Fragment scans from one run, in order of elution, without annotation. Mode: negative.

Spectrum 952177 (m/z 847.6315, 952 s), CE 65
* 168.040 <100>
* 169.042 <5>
* 224.066 <2>
* 255.227 <3>
* 283.259 <5>
* 284.233 <2>
* 284.260 <2>
* 303.229 <2>
* 305.241 <6>
* 306.245 <3>

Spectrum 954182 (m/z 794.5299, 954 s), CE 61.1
* 168.039 <23>
* 224.066 <10>
* 255.228 <59>
* 256.232 <11>
* 257.236 <4>
* 279.227 <53>
* 280.229 <13>
* 281.244 <100>
* 282.247 <19>
* 283.256 <6>

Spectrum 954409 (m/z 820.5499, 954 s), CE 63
* 168.039 <75>
* 255.224 <8>
* 279.228 <100>
* 280.231 <26>
* 281.243 <25>
* 282.248 <3>
* 283.260 <48>
* 284.261 <11>
* 305.244 <6>
* 307.257 <5>

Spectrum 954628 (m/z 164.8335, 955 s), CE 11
* 108.018 <8>
* 109.018 <25>
* 116.992 <53>
* 122.886 <20>
* 124.013 <6>
* 129.866 <8>
* 164.834 <100>

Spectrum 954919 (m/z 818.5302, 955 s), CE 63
* 168.039 <49>
* 224.065 <9>
* 255.227 <26>
* 279.228 <100>
* 280.231 <18>
* 281.244 <20>
* 283.258 <39>
* 284.262 <7>
* 305.242 <22>
* 306.242 <7>

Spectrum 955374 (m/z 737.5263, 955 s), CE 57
* 168.039 <100>
* 169.018 <3>
* 169.038 <3>
* 170.044 <2>
* 255.219 <2>
* 279.225 <5>
* 334.999 <2>
* 447.957 <2>
* 540.968 <2>
* 687.537 <4>

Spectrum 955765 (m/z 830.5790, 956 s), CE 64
* 168.039 <100>
* 224.067 <9>
* 255.227 <6>
* 279.228 <100>
* 280.228 <33>
* 281.242 <16>
* 283.258 <45>
* 284.262 <7>
* 303.229 <7>
* 305.234 <10>

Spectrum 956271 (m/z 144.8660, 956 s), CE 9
* 104.994 <34>
* 105.988 <20>
* 127.242 <4>
* 144.866 <100>

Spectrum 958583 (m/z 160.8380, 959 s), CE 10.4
* 104.980 <16>
* 114.996 <20>
* 160.837 <100>

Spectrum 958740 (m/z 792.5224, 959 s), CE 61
* 168.039 <22>
* 224.065 <5>
* 253.211 <2>
* 255.228 <59>
* 256.229 <8>
* 279.228 <100>
* 280.230 <19>
* 281.243 <35>
* 282.249 <7>
* 304.148 <2>

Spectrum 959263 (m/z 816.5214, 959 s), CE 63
* 168.039 <55>
* 224.064 <22>
* 255.228 <97>
* 256.230 <11>
* 279.227 <100>
* 280.229 <9>
* 281.239 <20>
* 283.259 <21>
* 303.227 <44>
* 305.242 <52>

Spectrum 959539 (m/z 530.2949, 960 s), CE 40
* 152.991 <3>
* 168.040 <3>
* 224.062 <9>
* 225.068 <2>
* 255.227 <100>
* 256.231 <21>
* 340.979 <2>
* 412.982 <2>
* 452.967 <2>
* 458.998 <2>

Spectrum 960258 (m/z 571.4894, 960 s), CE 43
* 129.918 <56>
* 146.986 <58>
* 150.961 <71>
* 164.809 <55>
* 178.993 <59>
* 267.987 <81>
* 290.976 <100>
* 406.979 <68>
* 464.973 <55>
* 494.967 <56>

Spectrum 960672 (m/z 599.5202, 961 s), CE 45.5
* 231.000 <68>
* 281.014 <61>
* 304.976 <56>
* 329.010 <50>
* 352.965 <62>
* 374.978 <66>
* 376.973 <100>
* 415.975 <48>
* 428.707 <51>
* 473.274 <48>

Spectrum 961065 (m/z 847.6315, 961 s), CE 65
* 168.039 <100>
* 169.041 <4>
* 209.065 <2>
* 255.227 <5>
* 279.229 <4>
* 283.260 <3>
* 284.264 <2>
* 305.243 <4>
* 449.301 <2>
* 797.644 <2>

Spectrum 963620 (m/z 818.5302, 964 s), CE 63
* 168.039 <64>
* 224.064 <5>
* 255.227 <26>
* 256.229 <5>
* 279.228 <100>
* 280.232 <13>
* 281.243 <19>
* 283.260 <28>
* 284.261 <4>
* 305.243 <24>

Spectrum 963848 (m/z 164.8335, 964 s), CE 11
* 116.993 <21>
* 120.936 <21>
* 122.879 <22>
* 131.866 <25>
* 144.987 <48>
* 146.974 <18>
* 147.887 <12>
* 164.831 <100>

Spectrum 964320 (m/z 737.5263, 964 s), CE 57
* 162.147 <2>
* 168.039 <100>
* 169.042 <5>
* 216.984 <2>
* 255.229 <2>
* 366.041 <2>
* 374.982 <2>
* 440.967 <2>
* 687.535 <4>
* 688.540 <2>

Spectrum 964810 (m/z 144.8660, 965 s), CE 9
* 100.931 <11>
* 100.987 <15>
* 101.997 <9>
* 116.989 <12>
* 144.866 <100>

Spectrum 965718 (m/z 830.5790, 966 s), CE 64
* 168.039 <99>
* 224.065 <6>
* 241.010 <6>
* 255.227 <10>
* 279.227 <100>
* 280.231 <26>
* 281.244 <32>
* 283.259 <60>
* 284.262 <19>
* 526.979 <6>

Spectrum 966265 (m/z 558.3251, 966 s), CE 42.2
* 152.995 <7>
* 168.039 <4>
* 224.064 <8>
* 281.242 <13>
* 282.247 <5>
* 283.259 <100>
* 284.262 <25>
* 340.977 <4>
* 414.970 <4>
* 428.975 <5>

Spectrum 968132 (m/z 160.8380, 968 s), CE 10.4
* 108.991 <6>
* 109.946 <9>
* 116.927 <13>
* 116.943 <10>
* 118.024 <16>
* 124.946 <5>
* 134.022 <9>
* 142.983 <17>
* 160.838 <100>

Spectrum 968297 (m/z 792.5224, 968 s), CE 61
* 152.992 <2>
* 168.039 <15>
* 224.065 <6>
* 253.210 <2>
* 255.229 <56>
* 256.231 <9>
* 279.228 <100>
* 280.229 <16>
* 281.243 <44>
* 282.248 <4>

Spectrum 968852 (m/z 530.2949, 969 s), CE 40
* 152.992 <6>
* 168.039 <5>
* 204.986 <2>
* 224.063 <12>
* 242.073 <2>
* 255.228 <100>
* 256.230 <29>
* 302.984 <2>
* 322.075 <2>
* 326.979 <2>

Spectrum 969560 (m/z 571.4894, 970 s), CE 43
* 144.996 <78>
* 167.978 <82>
* 184.019 <74>
* 226.986 <100>
* 298.987 <86>
* 302.976 <90>
* 330.982 <83>
* 340.986 <90>
* 373.001 <88>
* 450.939 <86>

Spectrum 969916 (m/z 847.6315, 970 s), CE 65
* 100.925 <1>
* 146.863 <2>
* 168.039 <100>
* 169.043 <5>
* 194.986 <1>
* 255.231 <3>
* 283.258 <4>
* 284.261 <3>
* 305.242 <5>
* 307.262 <1>

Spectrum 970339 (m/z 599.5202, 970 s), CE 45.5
* 154.991 <58>
* 222.971 <58>
* 255.978 <46>
* 256.234 <62>
* 292.982 <68>
* 354.989 <64>
* 376.975 <100>
* 394.980 <61>
* 417.982 <46>
* 452.967 <52>

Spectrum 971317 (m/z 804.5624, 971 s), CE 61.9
* 102.953 <7>
* 168.038 <37>
* 169.043 <11>
* 255.227 <50>
* 256.232 <11>
* 279.227 <40>
* 280.230 <13>
* 281.243 <100>
* 282.245 <17>
* 283.256 <8>

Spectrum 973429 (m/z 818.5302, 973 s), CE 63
* 168.040 <70>
* 224.065 <7>
* 255.227 <29>
* 256.232 <9>
* 279.227 <100>
* 280.230 <14>
* 281.242 <19>
* 283.258 <32>
* 305.243 <22>
* 306.246 <5>

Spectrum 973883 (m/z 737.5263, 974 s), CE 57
* 168.039 <100>
* 169.040 <7>
* 255.227 <2>
* 366.976 <2>
* 408.981 <2>
* 444.977 <2>
* 502.980 <2>
* 687.533 <3>
* 688.541 <2>
* 689.539 <2>

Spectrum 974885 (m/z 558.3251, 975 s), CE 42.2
* 152.992 <7>
* 168.039 <6>
* 204.982 <3>
* 224.065 <10>
* 281.245 <12>
* 283.259 <100>
* 284.262 <19>
* 285.265 <4>
* 352.974 <3>
* 402.975 <4>

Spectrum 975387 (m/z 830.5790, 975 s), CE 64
* 168.038 <100>
* 224.064 <7>
* 255.227 <7>
* 279.226 <72>
* 280.231 <16>
* 281.210 <6>
* 281.241 <18>
* 283.258 <30>
* 304.228 <5>
* 307.263 <6>

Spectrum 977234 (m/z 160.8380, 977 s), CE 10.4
* 116.985 <7>
* 142.920 <10>
* 142.991 <15>
* 160.838 <100>

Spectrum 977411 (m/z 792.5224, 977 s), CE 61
* 168.014 <2>
* 168.039 <20>
* 224.066 <6>
* 255.228 <52>
* 256.231 <6>
* 279.228 <100>
* 280.231 <15>
* 281.243 <35>
* 282.248 <5>
* 283.256 <3>

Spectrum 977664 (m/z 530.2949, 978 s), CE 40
* 168.041 <4>
* 204.981 <2>
* 224.063 <13>
* 242.076 <5>
* 253.215 <2>
* 255.228 <100>
* 256.231 <31>
* 257.233 <3>
* 266.956 <2>
* 452.968 <3>

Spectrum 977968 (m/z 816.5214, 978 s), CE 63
* 168.039 <66>
* 255.227 <88>
* 256.230 <13>
* 279.228 <100>
* 280.231 <12>
* 281.243 <12>
* 283.261 <14>
* 303.227 <27>
* 304.232 <12>
* 305.243 <37>

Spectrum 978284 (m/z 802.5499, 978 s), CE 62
* 134.984 <5>
* 142.135 <5>
* 168.038 <18>
* 224.064 <4>
* 255.228 <53>
* 256.234 <6>
* 279.228 <100>
* 280.230 <17>
* 281.243 <42>
* 282.242 <10>

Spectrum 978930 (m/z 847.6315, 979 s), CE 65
* 144.867 <2>
* 146.864 <1>
* 168.039 <100>
* 169.041 <8>
* 215.891 <1>
* 255.224 <2>
* 283.260 <3>
* 284.267 <2>
* 305.234 <2>
* 799.663 <2>

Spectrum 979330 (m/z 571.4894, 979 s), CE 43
* 199.999 <80>
* 204.987 <59>
* 276.986 <67>
* 282.987 <61>
* 290.980 <81>
* 330.991 <61>
* 358.988 <64>
* 376.967 <85>
* 392.969 <100>
* 426.972 <82>

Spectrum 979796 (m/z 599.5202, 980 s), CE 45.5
* 168.039 <100>
* 171.046 <86>
* 242.996 <86>
* 352.975 <75>
* 364.977 <91>
* 374.954 <75>
* 376.999 <74>
* 385.968 <77>
* 396.984 <75>
* 520.975 <73>

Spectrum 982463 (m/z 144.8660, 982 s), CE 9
* 102.938 <9>
* 116.993 <16>
* 144.865 <100>

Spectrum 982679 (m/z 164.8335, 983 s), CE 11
* 116.993 <24>
* 120.934 <12>
* 122.933 <42>
* 123.982 <37>
* 127.862 <43>
* 127.886 <6>
* 164.835 <100>

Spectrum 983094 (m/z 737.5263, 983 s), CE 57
* 168.039 <100>
* 169.043 <4>
* 170.982 <1>
* 198.035 <1>
* 227.196 <1>
* 266.978 <2>
* 426.959 <2>
* 449.312 <2>
* 687.534 <2>
* 688.539 <2>

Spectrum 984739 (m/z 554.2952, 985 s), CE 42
* 152.991 <10>
* 168.040 <6>
* 224.064 <21>
* 242.072 <6>
* 279.228 <100>
* 280.229 <25>
* 281.242 <53>
* 282.247 <12>
* 283.258 <49>
* 290.983 <7>

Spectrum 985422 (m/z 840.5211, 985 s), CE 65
* 144.865 <13>
* 168.040 <100>
* 224.064 <15>
* 255.228 <84>
* 256.230 <17>
* 279.227 <33>
* 281.244 <26>
* 283.258 <28>
* 303.226 <40>
* 327.227 <12>

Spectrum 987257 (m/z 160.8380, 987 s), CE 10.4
* 116.898 <6>
* 143.859 <9>
* 160.837 <100>

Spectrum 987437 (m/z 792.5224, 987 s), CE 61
* 168.040 <25>
* 224.064 <6>
* 255.176 <3>
* 255.228 <64>
* 256.233 <13>
* 279.228 <100>
* 280.231 <20>
* 281.243 <29>
* 282.244 <5>
* 283.235 <2>

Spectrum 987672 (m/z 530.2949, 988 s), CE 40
* 142.988 <2>
* 152.992 <2>
* 168.040 <5>
* 224.065 <12>
* 225.066 <2>
* 242.075 <3>
* 255.228 <100>
* 256.228 <18>
* 257.234 <2>
* 450.950 <2>

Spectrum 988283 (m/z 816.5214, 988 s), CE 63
* 168.039 <70>
* 224.065 <12>
* 255.228 <100>
* 256.232 <24>
* 279.227 <91>
* 281.243 <21>
* 283.260 <18>
* 303.226 <34>
* 305.243 <48>
* 306.246 <14>

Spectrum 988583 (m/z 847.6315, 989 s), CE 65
* 122.981 <1>
* 146.860 <2>
* 168.039 <100>
* 169.043 <4>
* 255.227 <1>
* 283.261 <2>
* 305.242 <3>
* 449.290 <1>
* 466.993 <1>
* 797.633 <1>

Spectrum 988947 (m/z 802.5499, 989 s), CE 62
* 123.062 <5>
* 168.039 <38>
* 224.065 <21>
* 255.227 <58>
* 256.232 <8>
* 279.226 <100>
* 280.232 <24>
* 281.243 <49>
* 282.244 <12>
* 303.230 <5>

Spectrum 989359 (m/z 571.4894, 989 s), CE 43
* 123.000 <63>
* 130.992 <90>
* 146.983 <85>
* 179.836 <92>
* 266.981 <72>
* 268.978 <66>
* 354.975 <100>
* 399.008 <86>
* 432.982 <68>
* 442.990 <74>

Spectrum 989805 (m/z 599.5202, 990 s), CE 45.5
* 228.988 <58>
* 233.943 <67>
* 234.978 <52>
* 242.972 <53>
* 266.982 <93>
* 278.977 <52>
* 340.978 <65>
* 346.982 <52>
* 376.978 <100>
* 396.987 <60>

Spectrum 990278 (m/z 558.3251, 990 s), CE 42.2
* 168.039 <8>
* 224.062 <13>
* 225.062 <3>
* 281.243 <13>
* 282.249 <4>
* 283.258 <100>
* 284.263 <25>
* 285.266 <3>
* 342.976 <4>
* 376.973 <3>

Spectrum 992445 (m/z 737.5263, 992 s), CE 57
* 111.007 <2>
* 168.039 <100>
* 169.043 <5>
* 281.246 <2>
* 328.038 <2>
* 449.306 <2>
* 476.971 <2>
* 687.513 <5>
* 687.534 <4>
* 688.539 <4>

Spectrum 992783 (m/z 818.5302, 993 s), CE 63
* 168.039 <100>
* 224.064 <7>
* 255.227 <22>
* 279.228 <95>
* 280.230 <13>
* 281.243 <18>
* 283.224 <6>
* 283.258 <27>
* 303.230 <5>
* 305.242 <22>

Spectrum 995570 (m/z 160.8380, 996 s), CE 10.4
* 111.000 <8>
* 115.003 <8>
* 116.914 <6>
* 116.993 <7>
* 117.032 <5>
* 140.992 <18>
* 160.839 <100>

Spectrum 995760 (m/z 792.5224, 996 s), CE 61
* 168.015 <3>
* 168.039 <23>
* 224.065 <5>
* 255.228 <51>
* 256.231 <7>
* 279.228 <100>
* 280.231 <19>
* 281.200 <3>
* 281.243 <29>
* 282.247 <5>

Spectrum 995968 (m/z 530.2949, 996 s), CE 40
* 152.993 <3>
* 168.039 <5>
* 224.064 <12>
* 225.068 <3>
* 242.074 <3>
* 255.228 <100>
* 256.232 <25>
* 257.233 <2>
* 346.974 <1>
* 348.993 <1>

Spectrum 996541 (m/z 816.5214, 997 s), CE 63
* 168.039 <87>
* 224.065 <18>
* 255.227 <90>
* 256.233 <15>
* 279.228 <100>
* 281.243 <26>
* 283.258 <12>
* 303.228 <42>
* 305.241 <37>
* 306.248 <13>

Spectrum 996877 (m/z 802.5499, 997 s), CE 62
* 152.994 <6>
* 168.039 <30>
* 169.042 <5>
* 224.064 <9>
* 255.227 <65>
* 256.232 <11>
* 279.227 <100>
* 280.230 <21>
* 281.242 <52>
* 282.248 <8>

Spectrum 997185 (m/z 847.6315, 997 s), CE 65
* 100.999 <1>
* 146.860 <2>
* 168.039 <100>
* 169.025 <2>
* 169.043 <4>
* 255.222 <1>
* 283.260 <3>
* 305.244 <4>
* 797.638 <1>
* 798.647 <1>

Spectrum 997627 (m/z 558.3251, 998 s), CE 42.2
* 112.974 <4>
* 152.996 <5>
* 168.037 <4>
* 224.063 <12>
* 281.242 <9>
* 282.969 <3>
* 283.259 <100>
* 284.261 <18>
* 364.976 <3>
* 376.975 <3>

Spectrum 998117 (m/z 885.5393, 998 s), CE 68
* 152.992 <33>
* 222.977 <6>
* 222.996 <9>
* 241.006 <59>
* 283.259 <100>
* 284.262 <22>
* 303.225 <26>
* 304.229 <10>
* 305.243 <16>
* 315.041 <6>

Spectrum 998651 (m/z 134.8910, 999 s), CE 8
* 100.922 <22>
* 134.890 <100>

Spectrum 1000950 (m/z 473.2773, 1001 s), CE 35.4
* 205.152 <14>
* 279.229 <3>
* 328.979 <3>
* 352.977 <3>
* 364.980 <3>
* 366.975 <2>
* 414.974 <2>
* 441.212 <2>
* 457.243 <6>
* 473.275 <100>

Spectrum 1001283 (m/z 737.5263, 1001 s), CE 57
* 108.985 <2>
* 160.832 <2>
* 168.039 <100>
* 170.043 <2>
* 180.985 <2>
* 255.231 <2>
* 280.230 <2>
* 476.976 <2>
* 494.976 <3>
* 687.532 <3>

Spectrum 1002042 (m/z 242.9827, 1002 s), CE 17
* 116.994 <12>
* 120.984 <11>
* 152.992 <16>
* 178.989 <30>
* 180.984 <15>
* 198.994 <17>
* 204.984 <61>
* 216.983 <39>
* 224.992 <19>
* 242.981 <100>

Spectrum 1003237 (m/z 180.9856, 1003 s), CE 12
* 116.991 <54>
* 136.895 <12>
* 139.869 <19>
* 140.992 <29>
* 142.987 <15>
* 149.897 <18>
* 154.988 <51>
* 161.987 <18>
* 162.999 <16>
* 180.985 <100>

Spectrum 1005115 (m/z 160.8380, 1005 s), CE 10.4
* 100.910 <24>
* 116.921 <64>
* 117.925 <37>
* 118.895 <15>
* 118.922 <16>
* 126.927 <22>
* 129.866 <30>
* 140.991 <16>
* 142.988 <20>
* 160.839 <100>

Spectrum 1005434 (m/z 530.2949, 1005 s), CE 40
* 152.992 <3>
* 168.040 <6>
* 200.952 <2>
* 224.065 <12>
* 242.071 <2>
* 255.228 <100>
* 256.190 <2>
* 256.231 <20>
* 257.233 <3>
* 340.977 <2>

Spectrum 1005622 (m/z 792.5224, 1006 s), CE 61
* 168.039 <31>
* 224.065 <7>
* 255.228 <68>
* 256.215 <2>
* 256.233 <8>
* 257.232 <2>
* 279.228 <100>
* 280.231 <19>
* 281.243 <32>
* 282.247 <6>

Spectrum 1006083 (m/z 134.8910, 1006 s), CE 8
* 100.922 <22>
* 114.998 <3>
* 118.877 <3>
* 134.891 <100>

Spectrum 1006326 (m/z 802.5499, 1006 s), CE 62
* 168.039 <21>
* 224.064 <6>
* 255.227 <55>
* 256.231 <13>
* 279.169 <4>
* 279.227 <100>
* 280.231 <28>
* 281.242 <42>
* 282.246 <9>
* 311.162 <4>

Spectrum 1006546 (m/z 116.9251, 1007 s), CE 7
* 100.062 <1>
* 100.903 <7>
* 100.922 <49>
* 101.921 <14>
* 116.924 <100>

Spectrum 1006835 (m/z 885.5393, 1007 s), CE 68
* 100.929 <9>
* 102.952 <9>
* 130.941 <10>
* 152.990 <23>
* 222.998 <16>
* 241.007 <50>
* 283.259 <100>
* 284.264 <27>
* 303.228 <29>
* 305.243 <12>

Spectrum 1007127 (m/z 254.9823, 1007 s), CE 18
* 104.992 <23>
* 111.003 <25>
* 142.987 <23>
* 145.006 <21>
* 184.872 <21>
* 192.982 <21>
* 201.829 <24>
* 206.982 <38>
* 219.835 <36>
* 254.980 <100>

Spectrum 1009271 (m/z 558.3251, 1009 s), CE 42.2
* 152.991 <5>
* 168.040 <4>
* 224.064 <13>
* 225.065 <2>
* 242.073 <2>
* 281.241 <11>
* 282.248 <2>
* 283.259 <100>
* 284.262 <23>
* 285.265 <2>

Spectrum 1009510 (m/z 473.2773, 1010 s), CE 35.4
* 118.986 <5>
* 142.985 <4>
* 180.985 <4>
* 205.156 <13>
* 242.983 <4>
* 259.980 <5>
* 294.970 <4>
* 328.976 <5>
* 457.241 <4>
* 473.276 <100>

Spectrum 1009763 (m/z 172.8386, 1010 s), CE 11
* 106.016 <18>
* 116.925 <58>
* 130.961 <17>
* 136.850 <28>
* 136.932 <23>
* 137.002 <27>
* 137.871 <23>
* 141.861 <16>
* 154.991 <21>
* 172.839 <100>

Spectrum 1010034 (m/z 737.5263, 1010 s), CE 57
* 111.004 <1>
* 168.039 <100>
* 169.041 <5>
* 344.971 <1>
* 406.984 <1>
* 439.018 <1>
* 449.304 <1>
* 687.535 <5>
* 688.545 <1>
* 689.532 <2>

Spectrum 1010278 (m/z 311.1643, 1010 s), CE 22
* 167.957 <9>
* 183.007 <45>
* 184.013 <13>
* 185.003 <17>
* 202.991 <11>
* 233.858 <11>
* 272.975 <14>
* 292.980 <18>
* 292.998 <10>
* 311.165 <100>

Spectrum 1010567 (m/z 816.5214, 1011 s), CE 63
* 168.039 <60>
* 255.228 <99>
* 256.231 <17>
* 279.228 <100>
* 280.233 <15>
* 281.240 <13>
* 283.259 <11>
* 303.226 <35>
* 304.230 <10>
* 305.243 <44>

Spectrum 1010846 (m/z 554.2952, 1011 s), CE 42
* 152.992 <12>
* 168.039 <7>
* 224.064 <15>
* 242.073 <4>
* 279.166 <2>
* 279.228 <100>
* 280.231 <24>
* 281.243 <58>
* 282.246 <5>
* 283.258 <37>

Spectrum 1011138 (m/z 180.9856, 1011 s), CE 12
* 114.986 <39>
* 116.990 <99>
* 130.985 <52>
* 139.865 <40>
* 141.865 <59>
* 143.923 <47>
* 154.992 <40>
* 162.996 <39>
* 165.879 <53>
* 180.984 <100>

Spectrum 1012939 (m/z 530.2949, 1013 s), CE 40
* 152.991 <3>
* 168.040 <4>
* 224.064 <7>
* 242.076 <2>
* 255.229 <100>
* 256.231 <16>
* 257.237 <1>

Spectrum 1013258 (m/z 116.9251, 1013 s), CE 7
* 100.923 <73>
* 101.050 <2>
* 101.924 <12>
* 102.909 <9>
* 116.926 <100>

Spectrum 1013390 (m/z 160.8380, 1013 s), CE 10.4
* 100.903 <3>
* 100.926 <12>
* 116.926 <40>
* 117.091 <3>
* 117.925 <28>
* 118.918 <5>
* 120.988 <38>
* 125.870 <21>
* 129.863 <12>
* 160.839 <100>

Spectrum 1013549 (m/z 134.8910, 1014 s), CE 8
* 100.923 <18>
* 101.923 <9>
* 134.891 <100>

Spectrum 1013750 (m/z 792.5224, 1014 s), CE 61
* 152.989 <3>
* 168.038 <9>
* 224.063 <4>
* 255.228 <59>
* 256.231 <9>
* 279.227 <100>
* 280.204 <2>
* 280.231 <14>
* 281.243 <23>
* 282.244 <7>

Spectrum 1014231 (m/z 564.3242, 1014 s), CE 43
* 152.993 <8>
* 168.039 <16>
* 224.066 <22>
* 242.076 <4>
* 279.227 <100>
* 280.230 <27>
* 281.243 <70>
* 282.245 <14>
* 283.259 <52>
* 318.976 <3>

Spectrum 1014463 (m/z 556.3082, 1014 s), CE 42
* 152.992 <4>
* 168.039 <8>
* 224.064 <20>
* 242.074 <3>
* 279.227 <15>
* 280.228 <4>
* 281.243 <50>
* 282.246 <11>
* 283.259 <100>
* 284.262 <17>

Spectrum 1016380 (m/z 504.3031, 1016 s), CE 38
* 152.991 <13>
* 168.039 <25>
* 224.065 <20>
* 228.199 <9>
* 279.228 <100>
* 280.231 <32>
* 281.241 <65>
* 282.247 <23>
* 283.259 <82>
* 340.973 <5>

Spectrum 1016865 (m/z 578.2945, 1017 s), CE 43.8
* 152.993 <12>
* 168.040 <24>
* 224.067 <45>
* 242.074 <13>
* 259.239 <16>
* 303.226 <100>
* 304.232 <31>
* 305.243 <87>
* 306.247 <14>
* 307.257 <6>

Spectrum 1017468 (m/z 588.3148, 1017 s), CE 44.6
* 152.993 <41>
* 168.038 <29>
* 224.064 <61>
* 225.065 <21>
* 242.077 <32>
* 255.224 <30>
* 303.227 <100>
* 304.225 <17>
* 305.243 <80>
* 306.244 <22>

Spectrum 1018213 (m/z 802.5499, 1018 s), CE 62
* 112.984 <7>
* 168.038 <22>
* 224.065 <10>
* 255.181 <6>
* 255.223 <43>
* 256.231 <8>
* 279.199 <13>
* 279.228 <100>
* 280.231 <18>
* 281.242 <22>

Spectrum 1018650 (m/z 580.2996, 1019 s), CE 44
* 168.039 <12>
* 224.064 <31>
* 242.076 <10>
* 259.241 <8>
* 303.226 <40>
* 304.233 <18>
* 305.243 <100>
* 306.246 <24>
* 307.253 <18>
* 358.982 <7>

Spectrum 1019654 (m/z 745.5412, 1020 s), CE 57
* 116.920 <4>
* 122.982 <4>
* 144.866 <9>
* 154.895 <3>
* 164.924 <4>
* 168.039 <100>
* 169.039 <5>
* 186.860 <3>
* 190.849 <5>
* 687.522 <3>

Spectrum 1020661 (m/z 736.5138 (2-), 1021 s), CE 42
* 116.922 <5>
* 156.892 <5>
* 168.039 <100>
* 294.283 <5>
* 685.523 <4>
* 686.521 <5>
* 687.448 <5>
* 687.533 <68>
* 688.536 <20>
* 689.548 <12>

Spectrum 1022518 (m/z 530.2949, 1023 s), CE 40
* 152.993 <2>
* 168.039 <4>
* 224.065 <8>
* 242.077 <2>
* 255.228 <100>
* 256.232 <17>
* 257.228 <2>
* 480.307 <1>

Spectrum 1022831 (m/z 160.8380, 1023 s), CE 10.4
* 116.923 <10>
* 118.027 <23>
* 118.988 <7>
* 129.862 <18>
* 160.838 <100>

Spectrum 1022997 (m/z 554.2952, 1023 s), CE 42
* 152.992 <6>
* 168.021 <2>
* 168.040 <5>
* 224.064 <14>
* 242.077 <2>
* 279.228 <100>
* 280.230 <19>
* 281.242 <40>
* 282.246 <8>
* 283.257 <16>

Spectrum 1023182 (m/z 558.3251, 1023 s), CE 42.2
* 152.988 <6>
* 168.037 <4>
* 224.064 <12>
* 242.073 <3>
* 281.241 <17>
* 282.246 <6>
* 283.258 <100>
* 284.214 <2>
* 284.263 <31>
* 376.974 <3>

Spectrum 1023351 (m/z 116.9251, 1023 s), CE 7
* 100.921 <56>
* 101.923 <4>
* 116.925 <100>

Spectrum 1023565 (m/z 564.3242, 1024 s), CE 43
* 152.992 <8>
* 168.038 <5>
* 224.065 <14>
* 242.077 <2>
* 260.953 <3>
* 279.227 <100>
* 280.229 <24>
* 281.241 <37>
* 282.244 <6>
* 283.261 <21>

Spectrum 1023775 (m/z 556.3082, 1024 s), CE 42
* 152.991 <4>
* 168.040 <8>
* 224.064 <16>
* 225.068 <5>
* 279.227 <31>
* 280.227 <8>
* 281.242 <93>
* 282.246 <22>
* 283.259 <100>
* 284.263 <26>

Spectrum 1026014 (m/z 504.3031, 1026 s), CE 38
* 152.992 <10>
* 168.039 <12>
* 224.066 <28>
* 242.075 <11>
* 261.221 <6>
* 279.227 <100>
* 280.229 <11>
* 281.239 <31>
* 282.247 <14>
* 283.260 <23>

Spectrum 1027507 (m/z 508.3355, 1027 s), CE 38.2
* 117.012 <22>
* 152.993 <15>
* 168.039 <24>
* 178.970 <10>
* 214.990 <11>
* 224.023 <18>
* 227.197 <17>
* 242.076 <21>
* 283.257 <100>
* 284.261 <28>

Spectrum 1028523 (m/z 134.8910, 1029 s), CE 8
* 100.038 <2>
* 100.918 <2>
* 109.012 <12>
* 116.993 <3>
* 134.890 <100>

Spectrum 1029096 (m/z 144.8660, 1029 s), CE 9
* 100.917 <6>
* 102.949 <4>
* 144.864 <100>

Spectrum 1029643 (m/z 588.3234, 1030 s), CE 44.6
* 168.037 <50>
* 224.061 <40>
* 255.226 <50>
* 303.204 <62>
* 303.227 <100>
* 304.231 <32>
* 305.216 <40>
* 305.242 <78>
* 334.967 <22>
* 530.267 <33>

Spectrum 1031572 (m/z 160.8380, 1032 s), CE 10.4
* 116.917 <5>
* 118.026 <10>
* 127.910 <16>
* 141.012 <5>
* 142.862 <5>
* 160.835 <100>

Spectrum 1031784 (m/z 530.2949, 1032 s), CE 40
* 152.966 <2>
* 152.991 <1>
* 168.040 <6>
* 224.056 <5>
* 253.202 <1>
* 255.228 <100>
* 256.201 <2>
* 256.231 <15>
* 257.232 <3>
* 305.235 <1>

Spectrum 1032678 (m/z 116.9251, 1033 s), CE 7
* 100.921 <42>
* 101.900 <9>
* 116.924 <100>

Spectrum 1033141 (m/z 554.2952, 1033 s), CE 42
* 152.976 <4>
* 152.994 <4>
* 168.036 <8>
* 224.065 <21>
* 242.071 <5>
* 279.228 <100>
* 280.229 <17>
* 281.242 <21>
* 282.241 <9>
* 283.253 <5>

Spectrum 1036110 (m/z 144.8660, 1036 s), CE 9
* 102.025 <12>
* 108.883 <25>
* 116.993 <19>
* 136.838 <8>
* 142.035 <8>
* 144.865 <100>

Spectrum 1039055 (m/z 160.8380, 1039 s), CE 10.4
* 118.001 <27>
* 118.023 <13>
* 118.903 <18>
* 141.861 <29>
* 160.837 <100>

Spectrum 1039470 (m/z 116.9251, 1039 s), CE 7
* 100.923 <29>
* 101.917 <21>
* 116.925 <100>

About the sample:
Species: Homo sapiens
Instrument: Agilent 6550 QTOF
Method: RPLC negative mode
Material: follicular fluid
Clinical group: unexplained infertility
Run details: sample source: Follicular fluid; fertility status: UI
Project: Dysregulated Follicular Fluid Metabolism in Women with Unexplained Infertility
